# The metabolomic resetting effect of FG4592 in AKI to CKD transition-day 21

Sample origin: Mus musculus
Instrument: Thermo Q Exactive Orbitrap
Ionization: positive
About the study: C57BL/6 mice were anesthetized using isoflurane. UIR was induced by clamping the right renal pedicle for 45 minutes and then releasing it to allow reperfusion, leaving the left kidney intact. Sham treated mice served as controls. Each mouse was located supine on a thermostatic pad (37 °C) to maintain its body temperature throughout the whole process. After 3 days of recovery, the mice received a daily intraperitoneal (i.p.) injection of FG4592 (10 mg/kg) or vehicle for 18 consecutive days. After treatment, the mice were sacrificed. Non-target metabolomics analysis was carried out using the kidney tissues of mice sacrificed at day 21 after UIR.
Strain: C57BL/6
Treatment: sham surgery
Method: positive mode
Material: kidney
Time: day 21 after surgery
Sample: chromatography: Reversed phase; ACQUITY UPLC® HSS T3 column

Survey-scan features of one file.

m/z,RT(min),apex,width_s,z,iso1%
99.0,5.13,2.1e5,15,-,-
142.1,5.13,2.0e5,12,-,-
204.1,5.13,1.8e5,15,-,-
217.2,5.13,1.8e5,6,-,-
221.1,5.16,3.6e5,6,-,-
140.1,5.16,3.4e5,9,-,-
217.2,5.18,3.4e6,5,1,12
183.0,5.18,1.2e6,11,1,17
136.1,5.18,7.3e5,17,-,-
119.1,5.18,4.0e5,41,-,-
187.1,5.18,3.2e5,6,-,-
152.1,5.18,2.9e5,45,-,-
245.1,5.18,1.8e5,14,-,-
287.2,5.21,9.4e5,9,1,11
99.1,5.21,3.8e5,38,-,-
173.0,5.21,2.6e5,64,-,-
167.1,5.21,2.0e5,21,-,-
101.1,5.24,1.8e6,6,-,-
127.0,5.24,1.7e6,20,-,-
144.1,5.24,1.1e6,14,1,10
114.1,5.24,6.8e5,20,-,-
130.1,5.24,6.4e5,11,-,-
138.1,5.24,5.1e5,8,-,-
160.0,5.24,4.2e5,33,-,-
187.1,5.24,3.1e5,18,-,-
211.1,5.24,2.4e5,149,-,-
221.2,5.24,2.2e5,9,-,-
285.1,5.26,2.3e6,6,1,10
90.5,5.26,4.1e5,118,-,-
388.2,5.26,3.9e5,6,-,-
133.1,5.26,3.2e5,23,-,-
171.1,5.26,2.0e5,34,-,-
298.1,5.29,1.3e6,8,1,12
224.1,5.29,1.1e6,8,-,-
166.1,5.29,6.8e5,9,-,-
160.1,5.29,3.8e5,36,-,-
237.2,5.29,3.6e5,8,-,-
290.1,5.29,3.0e5,6,-,-
100.1,5.29,2.6e5,58,-,-
208.1,5.29,2.1e5,23,-,-
